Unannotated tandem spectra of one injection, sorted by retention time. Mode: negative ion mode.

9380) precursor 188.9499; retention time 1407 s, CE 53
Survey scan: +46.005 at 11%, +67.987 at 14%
M/Z	rel. int. %
87.926	40.0
114.110	31.0
144.960	100.0
161.458	32.3
172.553	33.9

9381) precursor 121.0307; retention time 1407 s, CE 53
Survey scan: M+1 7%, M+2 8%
M/Z	rel. int. %
50.532	11.6
51.989	12.9
55.307	12.9
67.430	13.2
68.682	16.4
78.624	16.1
98.954	17.4
121.031	100.0

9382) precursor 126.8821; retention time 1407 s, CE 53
M/Z	rel. int. %
51.247	29.9
56.002	29.0
64.846	27.9
68.788	38.1
80.141	33.0
82.817	29.7
82.947	100.0
102.619	40.7

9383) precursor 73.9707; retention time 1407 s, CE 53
M/Z	rel. int. %
52.900	100.0
63.127	87.2

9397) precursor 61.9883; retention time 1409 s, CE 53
M/Z	rel. int. %
61.988	100.0

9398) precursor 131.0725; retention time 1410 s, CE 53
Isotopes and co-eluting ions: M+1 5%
M/Z	rel. int. %
59.034	32.3
75.054	36.4
81.032	33.4
85.066	100.0
115.074	37.2

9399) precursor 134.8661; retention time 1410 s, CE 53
M/Z	rel. int. %
50.208	8.9
64.637	6.9
69.296	8.0
75.453	6.7
124.685	8.1
134.867	100.0

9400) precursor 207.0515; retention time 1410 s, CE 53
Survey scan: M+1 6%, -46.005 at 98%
M/Z	rel. int. %
53.651	70.0
65.546	58.4
67.789	70.4
68.542	62.0
83.223	72.5
91.977	100.0
127.494	62.8
175.230	68.2

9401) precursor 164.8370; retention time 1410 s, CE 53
M/Z	rel. int. %
55.318	18.4
75.826	20.5
77.388	18.8
91.976	23.5
94.150	22.4
135.462	22.8
164.836	100.0

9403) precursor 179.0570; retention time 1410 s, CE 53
M/Z	rel. int. %
57.976	48.4
106.938	61.6
118.844	51.4
122.896	100.0
145.160	50.2

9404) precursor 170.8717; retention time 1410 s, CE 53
M/Z	rel. int. %
50.179	67.4
51.959	75.2
83.339	89.1
84.735	84.3
91.677	100.0
164.469	88.6

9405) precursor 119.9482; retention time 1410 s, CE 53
M/Z	rel. int. %
61.988	100.0
64.591	28.5
70.041	25.2
78.756	25.7
89.220	29.7
97.903	31.7
113.373	27.5

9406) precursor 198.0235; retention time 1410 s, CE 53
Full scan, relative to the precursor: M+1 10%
M/Z	rel. int. %
53.741	63.2
73.298	74.7
79.488	63.5
92.194	64.6
130.826	74.0
138.933	79.2
147.452	71.5
152.354	100.0

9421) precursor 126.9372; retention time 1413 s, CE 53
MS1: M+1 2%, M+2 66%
M/Z	rel. int. %
52.278	31.4
52.518	30.3
58.799	37.7
64.857	36.4
70.545	31.3
74.123	33.5
80.679	29.7
82.947	100.0
85.144	32.1
97.253	36.7
98.856	41.6
108.829	34.2

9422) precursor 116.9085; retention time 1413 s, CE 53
M/Z	rel. int. %
54.032	48.2
59.014	64.5
73.030	66.4
99.927	100.0

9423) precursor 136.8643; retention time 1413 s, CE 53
M/Z	rel. int. %
53.180	13.1
64.191	16.0
64.330	13.3
83.279	19.8
93.031	16.6
93.035	100.0
136.864	79.4

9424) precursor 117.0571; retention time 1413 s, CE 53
M/Z	rel. int. %
50.985	41.2
71.050	94.7
73.030	100.0
99.927	88.1
100.995	56.6

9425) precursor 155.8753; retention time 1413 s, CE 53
M/Z	rel. int. %
57.976	100.0
91.973	14.1
124.055	17.6
126.024	16.4
148.165	17.4
155.876	30.9

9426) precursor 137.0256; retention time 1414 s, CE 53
M/Z	rel. int. %
89.933	15.9
93.035	100.0
137.025	19.6

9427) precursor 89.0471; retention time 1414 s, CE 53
M/Z	rel. int. %
71.014	100.0
87.009	78.0

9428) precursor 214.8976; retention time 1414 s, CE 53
M/Z	rel. int. %
70.386	73.9
71.061	79.2
71.211	84.7
73.491	67.4
98.009	81.1
118.544	97.0
125.480	100.0
197.846	88.5

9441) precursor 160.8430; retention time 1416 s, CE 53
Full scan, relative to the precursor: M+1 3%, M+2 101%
M/Z	rel. int. %
51.216	9.9
57.749	8.9
58.876	9.7
59.014	10.5
67.452	9.4
69.169	10.6
70.439	9.9
73.030	15.4
74.462	9.9
76.808	11.8
83.766	10.2
160.843	100.0

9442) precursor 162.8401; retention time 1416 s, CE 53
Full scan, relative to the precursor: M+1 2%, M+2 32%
M/Z	rel. int. %
51.411	11.7
58.886	11.9
60.485	10.4
63.943	9.4
80.611	11.2
100.460	10.6
133.701	11.1
162.840	100.0

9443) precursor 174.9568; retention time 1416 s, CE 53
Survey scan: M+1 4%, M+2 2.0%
M/Z	rel. int. %
61.988	12.6
63.035	13.7
90.972	44.9
105.118	13.5
118.968	100.0
132.068	14.8
146.962	50.0

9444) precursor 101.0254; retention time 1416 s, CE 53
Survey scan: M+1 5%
M/Z	rel. int. %
59.014	100.0
59.018	64.1
62.816	55.4
66.489	61.5
66.662	57.1
69.809	54.9

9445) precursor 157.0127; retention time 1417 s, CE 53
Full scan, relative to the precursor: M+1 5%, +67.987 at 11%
M/Z	rel. int. %
54.003	14.1
55.459	14.8
57.872	17.0
65.694	15.7
71.289	19.4
75.414	17.1
76.714	18.2
77.895	17.3
89.025	100.0
139.296	19.8

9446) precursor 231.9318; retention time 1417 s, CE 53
M/Z	rel. int. %
86.011	89.4
99.927	100.0
109.055	67.0
218.165	73.9

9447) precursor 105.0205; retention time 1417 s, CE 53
M/Z	rel. int. %
50.966	91.1
52.555	79.1
65.953	100.0
67.630	80.4
69.645	86.7
81.749	82.2
100.370	95.0

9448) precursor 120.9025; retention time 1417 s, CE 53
M/Z	rel. int. %
51.646	72.9
53.648	78.2
57.828	99.0
62.894	81.8
74.741	87.3
88.877	100.0
96.182	94.9

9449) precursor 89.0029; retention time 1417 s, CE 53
M/Z	rel. int. %
71.014	100.0
87.009	83.9

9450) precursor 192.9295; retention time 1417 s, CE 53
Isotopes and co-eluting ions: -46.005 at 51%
M/Z	rel. int. %
53.455	61.5
82.404	70.0
89.954	73.5
109.240	80.0
115.281	92.2
159.425	100.0

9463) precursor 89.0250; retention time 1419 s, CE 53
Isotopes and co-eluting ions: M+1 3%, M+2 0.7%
M/Z	rel. int. %
71.014	2.2
87.009	1.6
89.025	100.0

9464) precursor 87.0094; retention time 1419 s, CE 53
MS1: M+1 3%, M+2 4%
M/Z	rel. int. %
59.117	19.5
60.941	18.2
62.379	20.0
82.625	18.2
87.009	100.0

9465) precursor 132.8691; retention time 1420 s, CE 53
M/Z	rel. int. %
57.476	7.9
67.688	11.1
82.403	9.6
95.957	9.6
99.022	12.2
107.387	11.3
132.869	100.0

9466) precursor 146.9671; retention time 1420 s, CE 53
M/Z	rel. int. %
61.988	100.0
87.926	6.9
89.025	6.4
102.950	9.7
124.905	3.8
126.952	3.7

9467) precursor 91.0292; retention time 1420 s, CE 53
M/Z	rel. int. %
51.757	22.3
53.318	24.5
62.375	25.7
67.480	25.9
91.029	100.0

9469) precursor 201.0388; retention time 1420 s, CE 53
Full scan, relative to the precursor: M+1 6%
M/Z	rel. int. %
51.028	14.6
58.694	14.5
73.484	14.8
78.604	15.0
89.025	100.0
98.691	19.0
107.794	17.9

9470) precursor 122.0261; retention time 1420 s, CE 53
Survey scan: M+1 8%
M/Z	rel. int. %
61.885	48.5
61.988	92.0
66.035	56.2
94.031	100.0

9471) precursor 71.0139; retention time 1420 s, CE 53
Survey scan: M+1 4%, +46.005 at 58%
M/Z	rel. int. %
59.541	28.1
71.014	100.0

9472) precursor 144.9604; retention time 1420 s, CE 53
M/Z	rel. int. %
52.455	94.2
66.731	100.0
74.897	84.1
80.162	88.9
84.483	91.3
93.199	87.4
96.045	91.3
133.083	97.0

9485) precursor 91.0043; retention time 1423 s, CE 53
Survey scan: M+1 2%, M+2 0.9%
M/Z	rel. int. %
53.786	96.4
79.554	100.0

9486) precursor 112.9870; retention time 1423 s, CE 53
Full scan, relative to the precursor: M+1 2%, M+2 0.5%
M/Z	rel. int. %
57.674	9.3
68.915	10.4
68.996	100.0
74.365	11.1
86.501	12.5
94.036	12.6
94.215	13.8
94.806	12.9

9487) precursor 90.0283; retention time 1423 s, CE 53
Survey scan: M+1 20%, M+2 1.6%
M/Z	rel. int. %
50.761	4.1
55.270	4.0
64.044	4.3
72.018	5.0
90.028	100.0

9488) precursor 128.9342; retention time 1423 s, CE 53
M/Z	rel. int. %
52.253	28.0
72.223	28.4
84.944	100.0
85.987	29.8
86.321	26.1
102.278	35.7
105.602	28.7

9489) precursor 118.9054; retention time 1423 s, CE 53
M/Z	rel. int. %
51.515	81.5
61.253	100.0

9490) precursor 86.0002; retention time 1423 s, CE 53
M/Z	rel. int. %
51.138	48.4
56.064	45.2
56.862	45.4
86.000	100.0

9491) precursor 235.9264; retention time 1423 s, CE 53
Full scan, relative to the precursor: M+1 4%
M/Z	rel. int. %
57.137	72.6
76.280	77.0
95.536	100.0
110.731	79.0
136.735	86.2
155.623	86.3
209.283	86.9

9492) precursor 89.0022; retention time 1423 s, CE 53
M/Z	rel. int. %
71.014	100.0
87.009	72.3

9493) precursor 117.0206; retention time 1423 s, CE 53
M/Z	rel. int. %
71.051	50.5
73.030	62.3
99.927	100.0
113.122	34.9

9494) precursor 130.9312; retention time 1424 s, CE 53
M/Z	rel. int. %
50.255	61.7
85.066	100.0
101.252	67.0
104.652	63.4

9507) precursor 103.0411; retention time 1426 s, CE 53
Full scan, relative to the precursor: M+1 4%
M/Z	rel. int. %
57.034	38.5
59.014	90.0
73.030	58.0
97.006	28.1
103.041	100.0

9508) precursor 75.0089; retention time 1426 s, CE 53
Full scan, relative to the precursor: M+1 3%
M/Z	rel. int. %
56.057	8.1
58.404	7.8
59.668	6.9
61.386	7.8
64.140	8.2
69.197	8.2
72.177	9.8
75.009	100.0

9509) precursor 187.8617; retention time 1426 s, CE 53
M/Z	rel. int. %
51.360	54.9
54.248	63.9
61.988	100.0
63.063	69.0
72.704	57.2
74.230	56.4
78.202	58.6
78.644	60.2
81.562	62.2

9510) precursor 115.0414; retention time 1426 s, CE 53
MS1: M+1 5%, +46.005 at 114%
M/Z	rel. int. %
68.387	88.5
84.857	94.4
101.057	100.0

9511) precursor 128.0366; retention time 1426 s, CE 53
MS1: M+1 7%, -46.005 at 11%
M/Z	rel. int. %
61.785	58.0
62.708	68.5
87.113	64.1
89.474	73.7
90.731	60.8
128.037	100.0

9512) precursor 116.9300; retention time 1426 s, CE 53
M/Z	rel. int. %
71.050	50.7
73.030	49.3
85.004	50.0
99.927	80.1
116.930	100.0

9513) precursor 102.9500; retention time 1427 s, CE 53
M/Z	rel. int. %
57.034	39.9
59.014	100.0
73.030	65.8
84.936	34.5

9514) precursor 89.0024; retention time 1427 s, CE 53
M/Z	rel. int. %
71.014	100.0
87.009	77.3

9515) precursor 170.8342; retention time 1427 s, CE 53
M/Z	rel. int. %
77.322	85.7
81.559	73.3
94.046	78.7
117.657	89.5
170.834	100.0

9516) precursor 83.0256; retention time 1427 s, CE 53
M/Z	rel. int. %
52.989	52.2
58.775	48.9
67.396	46.2
76.632	47.8
83.025	100.0

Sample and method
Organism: Rattus norvegicus
Mass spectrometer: Thermo Q Exactive Orbitrap
Time: 3 weeks treatment
Health: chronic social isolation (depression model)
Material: serum
Treatment: vehicle (saline)
Sample: chromatography: HILIC; SeQuant ZIC-HILIC (150 x 2.1mm,5um); group: Chronic social isolation
Title: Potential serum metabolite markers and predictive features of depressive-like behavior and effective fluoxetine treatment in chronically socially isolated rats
